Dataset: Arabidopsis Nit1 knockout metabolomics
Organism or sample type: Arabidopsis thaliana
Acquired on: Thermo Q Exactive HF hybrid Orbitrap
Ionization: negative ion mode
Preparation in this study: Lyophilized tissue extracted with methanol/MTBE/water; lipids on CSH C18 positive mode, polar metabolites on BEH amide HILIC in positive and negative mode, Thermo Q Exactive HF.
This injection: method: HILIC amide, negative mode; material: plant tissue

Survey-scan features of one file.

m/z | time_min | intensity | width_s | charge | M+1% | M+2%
135.001 | 0.85 | 2.6e5 | 1 | 1 | 6 | -
221.906 | 0.86 | 3.5e5 | 2 | - | - | -
165.040 | 0.87 | 6.9e5 | 4 | 1 | 4 | 5
239.060 | 0.88 | 5.9e5 | 3 | - | - | -
313.079 | 0.88 | 4.8e5 | 2 | - | - | -
101.933 | 0.88 | 3.8e5 | 7 | - | - | -
347.007 | 0.88 | 3.0e5 | 2 | - | - | -
112.984 | 0.91 | 5.2e5 | 2 | - | - | -
92.927 | 0.91 | 2.9e5 | 7 | - | - | -
275.950 | 0.91 | 2.6e5 | 2 | - | - | -
233.155 | 0.91 | 1.1e6 | 2 | 1 | 16 | -
227.892 | 0.91 | 4.4e5 | 2 | - | - | -
128.034 | 0.92 | 2.1e6 | 8 | - | - | -
93.008 | 0.92 | 3.6e5 | 2 | - | - | -
65.013 | 0.93 | 3.9e6 | 2 | 1 | 3 | -
116.024 | 0.93 | 8.2e5 | 2 | 1 | 11 | -
458.103 | 0.93 | 4.8e5 | 2 | 1 | 26 | -
118.040 | 0.93 | 4.5e5 | 2 | - | - | -
142.040 | 0.94 | 4.4e5 | 3 | 1 | 8 | -
140.024 | 0.94 | 4.2e5 | 3 | - | - | -
156.056 | 0.94 | 2.6e5 | 3 | - | - | -
130.040 | 0.94 | 2.2e6 | 2 | 1 | 7 | -
162.838 | 0.94 | 8.2e5 | 3 | - | - | -
144.056 | 0.94 | 7.4e5 | 2 | - | - | -
209.949 | 0.94 | 4.1e5 | 2 | 1 | 11 | 14
153.868 | 0.94 | 3.1e5 | 33 | - | - | -
158.978 | 0.94 | 3.0e5 | 2 | - | - | -
164.046 | 0.95 | 2.2e6 | 2 | 1 | 8 | -
255.822 | 0.95 | 1.3e6 | 52 | - | - | -
239.129 | 0.95 | 1.3e6 | 2 | 1 | 13 | -
239.060 | 0.95 | 8.5e5 | 2 | - | - | -
132.867 | 0.95 | 6.0e5 | 10 | - | - | -
259.816 | 0.95 | 4.1e5 | 52 | - | - | -
101.933 | 0.95 | 3.9e5 | 8 | - | - | -
197.009 | 0.95 | 3.2e5 | 2 | 1 | 13 | -
226.996 | 0.95 | 2.8e5 | 45 | - | - | -
353.910 | 0.95 | 2.6e5 | 2 | - | - | -
100.932 | 0.96 | 3.3e6 | 15 | - | - | -
121.040 | 0.96 | 2.6e6 | 2 | 1 | 6 | -
107.024 | 0.96 | 1.6e6 | 2 | 1 | 4 | -
257.819 | 0.96 | 1.3e6 | 53 | - | - | -
112.984 | 0.96 | 5.5e5 | 9 | - | - | -
119.946 | 0.96 | 3.7e5 | 5 | - | - | -
211.134 | 0.96 | 3.2e5 | 2 | - | - | -
128.034 | 0.97 | 1.9e6 | 3 | - | - | -
183.102 | 0.97 | 8.4e5 | 2 | 1 | 11 | -
417.062 | 0.98 | 9.2e5 | 2 | 1 | 15 | 12
115.920 | 0.98 | 7.6e5 | 6 | - | - | -
126.904 | 0.98 | 5.8e5 | 1 | - | - | -
132.056 | 0.98 | 4.2e5 | 2 | - | - | -
339.200 | 0.98 | 3.8e5 | 2 | 1 | 20 | -
187.051 | 0.98 | 9.0e5 | 2 | - | - | -
169.040 | 0.98 | 7.5e5 | 2 | - | - | -
108.019 | 0.98 | 3.9e5 | 2 | - | - | -
321.211 | 0.99 | 1.4e6 | 2 | 1 | 16 | -
185.017 | 0.99 | 8.6e5 | 2 | - | - | -
120.056 | 0.99 | 5.6e5 | 2 | - | - | -
152.028 | 1.00 | 1.5e6 | 2 | 1 | 6 | -
116.024 | 1.00 | 6.4e5 | 3 | - | - | -
113.017 | 1.00 | 6.3e5 | 2 | - | - | -
267.124 | 1.00 | 4.2e5 | 2 | - | - | -
211.097 | 1.00 | 4.0e5 | 2 | - | - | -
106.040 | 1.00 | 2.7e5 | 2 | - | - | -
195.810 | 1.01 | 1.4e6 | 58 | - | - | -
162.041 | 1.01 | 9.7e5 | 2 | - | - | -
134.035 | 1.01 | 9.6e5 | 3 | 1 | 7 | -
239.092 | 1.01 | 7.2e5 | 2 | - | - | -
151.112 | 1.01 | 7.1e5 | 2 | 1 | 10 | -
148.051 | 1.01 | 4.1e5 | 3 | - | - | -
307.195 | 1.01 | 3.4e5 | 2 | 1 | 14 | -
211.024 | 1.01 | 2.7e5 | 2 | - | - | -
146.035 | 1.01 | 2.6e5 | 2 | - | - | -
197.807 | 1.02 | 1.8e6 | 58 | 1 | 3 | 46
195.102 | 1.02 | 7.4e5 | 2 | - | - | -
337.206 | 1.02 | 5.7e5 | 2 | - | - | -
138.012 | 1.02 | 5.4e5 | 2 | - | - | -
335.954 | 1.02 | 3.2e5 | 2 | - | - | -
109.040 | 1.02 | 1.8e6 | 2 | 1 | 6 | -
273.004 | 1.02 | 4.2e5 | 2 | - | - | -
132.867 | 1.02 | 3.7e5 | 3 | - | - | -
268.943 | 1.02 | 2.7e5 | 2 | - | - | -
122.035 | 1.03 | 2.2e6 | 2 | 1 | 5 | 2
138.019 | 1.03 | 8.6e5 | 2 | 1 | 6 | -
116.927 | 1.03 | 8.0e5 | 2 | - | - | -
98.024 | 1.03 | 6.5e5 | 1 | 1 | 4 | -
279.164 | 1.03 | 6.0e5 | 2 | 1 | 16 | -
134.894 | 1.03 | 3.4e5 | 9 | - | - | -
120.019 | 1.03 | 3.0e5 | 3 | - | - | -
69.008 | 1.03 | 3.0e5 | 2 | - | - | -
106.040 | 1.04 | 1.4e6 | 2 | 1 | 4 | -
309.174 | 1.04 | 9.3e5 | 2 | 1 | 12 | 90
218.817 | 1.04 | 3.7e5 | 1 | - | - | -
220.814 | 1.04 | 3.5e5 | 1 | - | - | -
210.867 | 1.04 | 2.6e5 | 1 | - | - | -
128.034 | 1.05 | 1.9e6 | 3 | - | - | -
272.006 | 1.05 | 1.8e6 | 2 | 1 | 10 | 9
84.985 | 1.05 | 1.8e6 | 2 | - | - | -
264.830 | 1.05 | 1.6e6 | 1 | - | - | -
92.024 | 1.05 | 7.0e5 | 3 | - | - | -
266.827 | 1.05 | 6.9e5 | 1 | - | - | -
111.928 | 1.05 | 3.3e5 | 2 | - | - | -
112.936 | 1.05 | 3.2e5 | 2 | - | - | -
95.024 | 1.05 | 1.0e6 | 3 | - | - | -
158.900 | 1.05 | 7.6e5 | 2 | - | - | -
353.013 | 1.05 | 4.6e5 | 2 | - | - | -
341.105 | 1.05 | 3.5e5 | 2 | - | - | -
346.113 | 1.05 | 3.1e5 | 2 | - | - | -
178.880 | 1.06 | 2.4e6 | 4 | 1 | 2 | 42
121.028 | 1.06 | 2.4e6 | 2 | 1 | 7 | -
138.940 | 1.06 | 1.0e6 | 2 | - | - | -
158.924 | 1.06 | 9.5e5 | 2 | - | - | -
285.841 | 1.06 | 6.2e5 | 2 | - | - | -
200.880 | 1.06 | 6.0e5 | 3 | - | - | -
201.876 | 1.06 | 4.4e5 | 3 | 1 | 14 | -
227.865 | 1.06 | 3.9e5 | 3 | - | - | -
155.906 | 1.06 | 3.6e5 | 2 | - | - | -
154.914 | 1.06 | 3.5e5 | 2 | - | - | -
381.232 | 1.06 | 2.8e5 | 2 | - | - | -
142.952 | 1.07 | 3.5e5 | 3 | - | - | -
162.982 | 1.08 | 8.4e5 | 2 | - | - | -
118.991 | 1.08 | 7.3e5 | 2 | - | - | -
191.034 | 1.08 | 3.7e5 | 2 | - | - | -
171.102 | 1.08 | 2.7e5 | 3 | 1 | 10 | -
264.830 | 1.08 | 2.0e6 | 2 | - | - | -
307.922 | 1.08 | 2.0e6 | 2 | 1 | 5 | 22
206.854 | 1.08 | 1.0e6 | 4 | - | - | -
266.827 | 1.08 | 8.9e5 | 2 | - | - | -
353.201 | 1.08 | 5.8e5 | 2 | 1 | 15 | -
150.001 | 1.08 | 3.9e5 | 2 | - | - | -
208.851 | 1.08 | 3.4e5 | 4 | - | - | -
186.903 | 1.08 | 2.8e5 | 3 | - | - | -
241.823 | 1.09 | 9.2e5 | 2 | - | - | -
243.820 | 1.09 | 6.2e5 | 2 | - | - | -
301.835 | 1.09 | 3.6e5 | 2 | - | - | -
297.153 | 1.09 | 2.5e5 | 4 | 1 | 19 | -
339.265 | 1.10 | 2.7e6 | 2 | 1 | 20 | 4
107.024 | 1.10 | 1.7e6 | 2 | - | - | -
299.034 | 1.10 | 1.2e6 | 2 | 1 | 12 | -
183.848 | 1.10 | 6.7e5 | 3 | - | - | -
278.829 | 1.10 | 5.2e5 | 2 | - | - | -
218.817 | 1.10 | 4.8e5 | 2 | - | - | -
220.814 | 1.10 | 4.6e5 | 2 | - | - | -
185.845 | 1.10 | 3.8e5 | 3 | - | - | -
280.826 | 1.10 | 3.5e5 | 2 | - | - | -
176.874 | 1.10 | 3.4e5 | 3 | - | - | -
144.922 | 1.11 | 1.0e6 | 7 | - | - | -
402.261 | 1.11 | 7.4e5 | 2 | 1 | 20 | -
375.242 | 1.11 | 5.4e5 | 2 | 1 | 16 | 30
100.932 | 1.12 | 3.6e6 | 8 | - | - | -
257.819 | 1.12 | 1.3e6 | 3 | - | - | -
255.822 | 1.12 | 1.3e6 | 3 | - | - | -
116.927 | 1.12 | 1.1e6 | 7 | - | - | -
387.052 | 1.12 | 1.1e6 | 2 | 1 | 19 | -
115.920 | 1.12 | 9.0e5 | 3 | - | - | -
160.841 | 1.12 | 9.0e5 | 3 | 1 | 4 | 106
255.054 | 1.12 | 4.2e5 | 2 | - | - | -
259.816 | 1.12 | 4.1e5 | 3 | - | - | -
101.933 | 1.12 | 4.1e5 | 3 | - | - | -
133.013 | 1.12 | 3.9e5 | 47 | - | - | -
213.015 | 1.12 | 3.2e5 | 2 | - | - | -
155.873 | 1.12 | 3.2e5 | 4 | - | - | -
132.867 | 1.12 | 3.1e5 | 2 | - | - | -
109.028 | 1.12 | 3.1e5 | 2 | - | - | -
226.996 | 1.12 | 3.1e5 | 3 | - | - | -
164.835 | 1.12 | 2.8e5 | 3 | - | - | -
128.034 | 1.12 | 2.1e6 | 4 | - | - | -
267.160 | 1.12 | 1.3e6 | 2 | 1 | 16 | -
101.023 | 1.12 | 9.9e5 | 3 | 1 | 5 | -
146.965 | 1.12 | 5.7e5 | 5 | - | - | -
106.040 | 1.12 | 4.7e5 | 1 | - | - | -
213.040 | 1.12 | 4.4e5 | 2 | - | - | -
397.227 | 1.12 | 4.4e5 | 2 | - | - | -
120.056 | 1.12 | 3.8e5 | 2 | - | - | -
241.976 | 1.12 | 3.6e5 | 2 | - | - | -
153.868 | 1.12 | 2.6e5 | 7 | - | - | -
311.169 | 1.13 | 1.1e6 | 3 | 1 | 17 | 5
92.024 | 1.13 | 3.2e5 | 2 | - | - | -
136.039 | 1.13 | 2.8e5 | 2 | - | - | -
139.039 | 1.13 | 2.6e5 | 2 | - | - | -
205.035 | 1.14 | 2.7e5 | 3 | - | - | -
197.807 | 1.15 | 1.6e6 | 7 | 1 | 2 | 46
89.023 | 1.15 | 5.6e5 | 6 | - | - | -
146.996 | 1.15 | 5.3e5 | 2 | - | - | -
119.946 | 1.15 | 3.7e5 | 5 | - | - | -
221.082 | 1.15 | 3.2e5 | 1 | - | - | -
72.992 | 1.16 | 2.7e6 | 3 | 1 | 2 | -
99.008 | 1.16 | 1.5e6 | 1 | 1 | 5 | -
195.810 | 1.16 | 1.2e6 | 7 | 1 | 2 | -
115.003 | 1.16 | 1.2e6 | 1 | 1 | 4 | -
259.003 | 1.16 | 5.8e5 | 2 | 1 | 8 | -
162.902 | 1.16 | 3.4e5 | 2 | - | - | -
139.998 | 1.16 | 3.2e5 | 2 | 1 | 16 | -
200.020 | 1.16 | 3.1e6 | 2 | 1 | 8 | -
347.026 | 1.16 | 6.3e5 | 2 | - | - | -
145.013 | 1.16 | 6.1e5 | 2 | 1 | 6 | -
154.998 | 1.16 | 5.4e5 | 2 | - | - | -
258.044 | 1.16 | 3.7e5 | 2 | - | - | -
185.081 | 1.16 | 2.5e5 | 3 | 1 | 14 | -
138.019 | 1.17 | 3.8e6 | 2 | 1 | 6 | -
128.034 | 1.17 | 1.7e6 | 4 | - | - | -
121.028 | 1.18 | 4.3e5 | 2 | - | - | -
540.228 | 1.18 | 3.2e5 | 2 | - | - | -
208.969 | 1.19 | 1.6e6 | 2 | 1 | 7 | 9
108.019 | 1.19 | 1.3e6 | 2 | - | - | -
255.822 | 1.19 | 7.2e5 | 2 | - | - | -
257.819 | 1.19 | 6.8e5 | 2 | - | - | -
186.040 | 1.19 | 5.4e5 | 2 | - | - | -
68.013 | 1.19 | 5.1e5 | 2 | - | - | -
132.867 | 1.19 | 3.7e5 | 4 | - | - | -
112.985 | 1.19 | 3.3e5 | 2 | - | - | -
419.067 | 1.19 | 3.2e5 | 2 | - | - | -
115.920 | 1.20 | 6.7e5 | 2 | - | - | -
187.860 | 1.20 | 6.3e5 | 2 | - | - | -
189.857 | 1.20 | 4.1e5 | 2 | - | - | -
151.039 | 1.21 | 2.8e5 | 2 | - | - | -
334.093 | 1.21 | 5.1e5 | 3 | - | - | -
276.799 | 1.22 | 2.4e6 | 2 | - | - | -
327.933 | 1.22 | 1.6e6 | 3 | - | - | -
371.872 | 1.22 | 2.8e5 | 2 | - | - | -
563.554 | 1.23 | 2.5e6 | 2 | - | - | -
337.740 | 1.23 | 2.2e6 | 2 | 1 | 9 | -
327.907 | 1.23 | 2.0e6 | 2 | - | - | -
254.916 | 1.23 | 1.8e6 | 2 | - | - | -
438.650 | 1.23 | 1.3e6 | 2 | - | - | -
531.629 | 1.23 | 9.7e5 | 2 | - | - | -
253.810 | 1.23 | 7.4e5 | 3 | - | - | -
227.830 | 1.23 | 6.9e5 | 2 | - | - | -
292.773 | 1.23 | 6.1e5 | 2 | - | - | -
127.298 | 1.23 | 5.6e5 | 1 | - | - | -
440.645 | 1.23 | 5.5e5 | 2 | - | - | -
126.512 | 1.23 | 5.5e5 | 1 | - | - | -
255.833 | 1.23 | 5.1e5 | 2 | - | - | -
313.839 | 1.23 | 4.5e5 | 2 | - | - | -
434.654 | 1.23 | 3.6e5 | 2 | - | - | -
318.932 | 1.23 | 2.9e5 | 3 | - | - | -
473.615 | 1.23 | 2.6e5 | 3 | - | - | -
316.739 | 1.23 | 2.1e6 | 3 | - | - | -
318.737 | 1.23 | 9.1e5 | 3 | - | - | -
245.804 | 1.23 | 5.1e5 | 3 | - | - | -
213.963 | 1.23 | 2.6e5 | 2 | - | - | -
196.976 | 1.24 | 1.9e6 | 2 | - | - | -
344.713 | 1.24 | 1.3e6 | 3 | - | - | -
471.618 | 1.24 | 9.6e5 | 3 | - | - | -
439.693 | 1.24 | 5.4e5 | 2 | - | - | -
346.710 | 1.24 | 4.0e5 | 1 | - | - | -
381.679 | 1.24 | 3.4e5 | 3 | - | - | -
623.345 | 1.24 | 3.0e5 | 1 | - | - | -
637.361 | 1.24 | 2.8e5 | 3 | - | - | -
171.065 | 1.24 | 2.6e5 | 4 | - | - | -
77.792 | 1.24 | 2.6e5 | 3 | - | - | -
240.996 | 1.25 | 1.2e6 | 1 | - | - | -
167.037 | 1.25 | 1.1e6 | 2 | - | - | -
379.682 | 1.25 | 5.0e5 | 2 | - | - | -
289.744 | 1.25 | 3.5e5 | 3 | - | - | -
183.012 | 1.25 | 3.2e5 | 5 | - | - | -
112.655 | 1.26 | 3.1e5 | 2 | - | - | -
394.891 | 1.26 | 1.9e6 | 2 | - | - | -
212.910 | 1.26 | 1.9e6 | 2 | - | - | -
309.901 | 1.26 | 1.9e6 | 2 | - | - | -
215.019 | 1.26 | 1.6e6 | 2 | - | - | -
329.013 | 1.26 | 8.7e5 | 2 | - | - | -
241.995 | 1.26 | 7.5e5 | 2 | - | - | -
261.025 | 1.26 | 6.4e5 | 2 | - | - | -
187.024 | 1.26 | 4.6e5 | 2 | - | - | -
314.013 | 1.26 | 4.3e5 | 3 | - | - | -
316.875 | 1.26 | 2.8e5 | 2 | - | - | -
185.035 | 1.27 | 1.7e6 | 2 | - | - | -
291.091 | 1.27 | 5.1e5 | 2 | - | - | -
313.175 | 1.27 | 4.0e5 | 4 | - | - | -
287.747 | 1.27 | 3.3e5 | 3 | - | - | -
508.995 | 1.28 | 7.7e5 | 2 | 1 | 29 | -
115.039 | 1.28 | 4.8e5 | 2 | - | - | -
208.921 | 1.28 | 4.2e5 | 1 | - | - | -
819.528 | 1.28 | 4.0e5 | 2 | 1 | 69 | -
129.018 | 1.28 | 3.9e6 | 2 | - | - | -
242.176 | 1.28 | 3.0e6 | 2 | 1 | 14 | -
61.987 | 1.28 | 2.9e6 | 3 | - | - | -
381.083 | 1.28 | 2.8e6 | 2 | 1 | 18 | -
128.034 | 1.28 | 2.1e6 | 4 | - | - | -
173.008 | 1.28 | 1.4e6 | 2 | 1 | 7 | -
99.008 | 1.28 | 1.3e6 | 2 | - | - | -
417.060 | 1.28 | 1.1e6 | 2 | - | - | -
127.039 | 1.28 | 7.3e5 | 4 | - | - | -
133.991 | 1.28 | 7.1e5 | 1 | - | - | -
85.028 | 1.28 | 6.5e5 | 2 | - | - | -
215.129 | 1.28 | 6.1e5 | 2 | - | - | -
427.088 | 1.28 | 4.4e5 | 2 | - | - | -
71.013 | 1.28 | 3.8e5 | 3 | - | - | -
169.050 | 1.28 | 3.6e5 | 3 | - | - | -
321.062 | 1.28 | 3.0e5 | 2 | - | - | -
419.056 | 1.28 | 2.9e5 | 1 | - | - | -
791.497 | 1.29 | 3.2e6 | 2 | 1 | 46 | 16
208.985 | 1.29 | 2.5e6 | 2 | - | - | -
221.045 | 1.29 | 2.5e6 | 2 | 1 | 13 | -
197.807 | 1.29 | 1.6e6 | 5 | - | - | -
236.005 | 1.29 | 1.4e6 | 2 | - | - | -
300.922 | 1.29 | 1.2e6 | 2 | - | - | -
195.810 | 1.29 | 1.1e6 | 5 | - | - | -
169.013 | 1.29 | 9.9e5 | 2 | - | - | -
210.982 | 1.29 | 8.2e5 | 2 | - | - | -
199.804 | 1.29 | 8.1e5 | 5 | - | - | -
111.008 | 1.29 | 7.2e5 | 2 | - | - | -
128.982 | 1.29 | 7.1e5 | 3 | - | - | -
124.039 | 1.29 | 4.1e5 | 2 | - | - | -
781.468 | 1.29 | 3.9e5 | 1 | - | - | -
283.137 | 1.29 | 2.6e5 | 2 | - | - | -
227.129 | 1.30 | 2.8e6 | 2 | - | - | -
91.002 | 1.30 | 1.8e6 | 3 | - | - | -
129.018 | 1.30 | 1.8e6 | 2 | - | - | -
122.035 | 1.30 | 9.2e5 | 2 | - | - | -
282.066 | 1.30 | 7.5e5 | 2 | - | - | -
196.976 | 1.30 | 7.3e5 | 2 | - | - | -
144.922 | 1.30 | 6.0e5 | 2 | - | - | -
229.035 | 1.30 | 4.2e5 | 2 | - | - | -
343.028 | 1.30 | 3.9e5 | 2 | - | - | -
224.803 | 1.30 | 2.9e5 | 6 | - | - | -
138.019 | 1.30 | 2.5e5 | 2 | - | - | -
180.015 | 1.31 | 6.8e5 | 2 | - | - | -
154.998 | 1.31 | 6.7e5 | 2 | - | - | -
236.096 | 1.31 | 6.5e5 | 1 | - | - | -
277.075 | 1.31 | 6.5e5 | 2 | - | - | -
185.008 | 1.31 | 5.0e5 | 4 | 1 | 8 | -
294.009 | 1.31 | 3.2e5 | 2 | - | - | -
187.860 | 1.31 | 2.7e5 | 3 | - | - | -
93.033 | 1.31 | 1.1e6 | 2 | - | - | -
157.050 | 1.31 | 9.0e5 | 2 | 1 | 8 | -
252.900 | 1.31 | 5.3e5 | 2 | - | - | -
224.953 | 1.31 | 4.8e5 | 2 | - | - | -
209.990 | 1.31 | 4.4e5 | 2 | - | - | -
181.014 | 1.31 | 4.0e5 | 5 | - | - | -
242.976 | 1.32 | 9.9e5 | 3 | 1 | 7 | -
201.113 | 1.32 | 5.8e5 | 2 | - | - | -
228.160 | 1.32 | 5.8e5 | 2 | - | - | -
152.034 | 1.32 | 4.9e5 | 2 | - | - | -
371.969 | 1.32 | 3.4e5 | 2 | - | - | -
309.153 | 1.32 | 2.7e5 | 4 | 1 | 20 | -
126.952 | 1.33 | 1.3e6 | 2 | - | - | -
225.113 | 1.33 | 1.1e6 | 2 | 1 | 11 | -
154.983 | 1.33 | 3.2e5 | 2 | - | - | -
191.001 | 1.33 | 2.9e5 | 2 | - | - | -
165.018 | 1.34 | 2.6e6 | 2 | 1 | 8 | -
444.079 | 1.34 | 2.2e6 | 2 | 1 | 18 | -
508.995 | 1.34 | 1.3e6 | 2 | 1 | 13 | -
198.113 | 1.34 | 6.4e5 | 2 | - | - | -
193.014 | 1.34 | 5.9e5 | 2 | - | - | -
281.067 | 1.34 | 4.2e5 | 2 | - | - | -
321.062 | 1.34 | 4.0e5 | 2 | - | - | -
179.034 | 1.34 | 2.7e5 | 3 | - | - | -
462.006 | 1.35 | 9.3e5 | 2 | - | - | -
243.054 | 1.35 | 8.9e5 | 2 | - | - | -
198.056 | 1.35 | 6.4e5 | 2 | 1 | 21 | -
242.046 | 1.35 | 6.2e5 | 2 | - | - | -
316.083 | 1.35 | 5.7e5 | 2 | - | - | -
216.066 | 1.35 | 4.8e5 | 2 | - | - | -
234.077 | 1.35 | 4.6e5 | 2 | - | - | -
236.971 | 1.35 | 3.5e5 | 2 | - | - | -
303.075 | 1.35 | 3.3e5 | 1 | - | - | -
214.051 | 1.35 | 2.8e5 | 2 | - | - | -
138.055 | 1.35 | 2.5e6 | 1 | - | - | -
128.034 | 1.35 | 2.4e6 | 7 | 1 | 6 | -
279.091 | 1.35 | 2.3e6 | 1 | - | - | -
190.054 | 1.35 | 1.1e6 | 1 | - | - | -
173.081 | 1.35 | 1.0e6 | 2 | - | - | -
243.124 | 1.35 | 7.1e5 | 2 | - | - | -
305.107 | 1.35 | 6.7e5 | 1 | - | - | -
182.045 | 1.35 | 5.8e5 | 2 | - | - | -
155.034 | 1.35 | 5.4e5 | 1 | - | - | -
289.021 | 1.35 | 5.1e5 | 2 | - | - | -
341.179 | 1.35 | 5.1e5 | 2 | - | - | -
295.122 | 1.35 | 4.5e5 | 1 | - | - | -
241.108 | 1.35 | 3.9e5 | 2 | - | - | -
320.078 | 1.35 | 3.7e5 | 2 | - | - | -
181.991 | 1.35 | 3.5e5 | 1 | - | - | -
261.134 | 1.36 | 2.1e6 | 1 | - | - | -
433.057 | 1.36 | 1.8e6 | 1 | - | - | -
177.040 | 1.36 | 1.3e6 | 2 | - | - | -
281.107 | 1.36 | 8.5e5 | 1 | - | - | -
82.953 | 1.36 | 8.0e5 | 1 | - | - | -
159.065 | 1.36 | 7.6e5 | 2 | - | - | -
154.998 | 1.36 | 6.5e5 | 2 | - | - | -
112.998 | 1.36 | 5.3e5 | 2 | - | - | -
139.006 | 1.36 | 4.0e5 | 1 | - | - | -
166.050 | 1.36 | 3.7e5 | 2 | - | - | -
96.959 | 1.36 | 3.3e5 | 3 | - | - | -
125.023 | 1.36 | 2.9e5 | 2 | - | - | -
84.950 | 1.36 | 2.8e5 | 2 | - | - | -
115.002 | 1.37 | 3.7e6 | 2 | 1 | 4 | -
99.008 | 1.37 | 2.0e6 | 1 | - | - | -
129.018 | 1.37 | 1.3e6 | 2 | 1 | 8 | -
199.006 | 1.37 | 1.1e6 | 2 | - | - | -
145.013 | 1.37 | 1.0e6 | 3 | - | - | -
240.019 | 1.37 | 1.0e6 | 1 | - | - | -
111.008 | 1.37 | 7.5e5 | 1 | - | - | -
327.932 | 1.37 | 7.5e5 | 2 | - | - | -
313.057 | 1.37 | 6.9e5 | 2 | - | - | -
253.047 | 1.37 | 5.0e5 | 2 | - | - | -
84.008 | 1.37 | 4.9e5 | 3 | - | - | -
261.980 | 1.37 | 3.6e5 | 2 | - | - | -
127.003 | 1.37 | 3.2e5 | 9 | - | - | -
367.078 | 1.37 | 3.6e6 | 2 | 1 | 16 | -
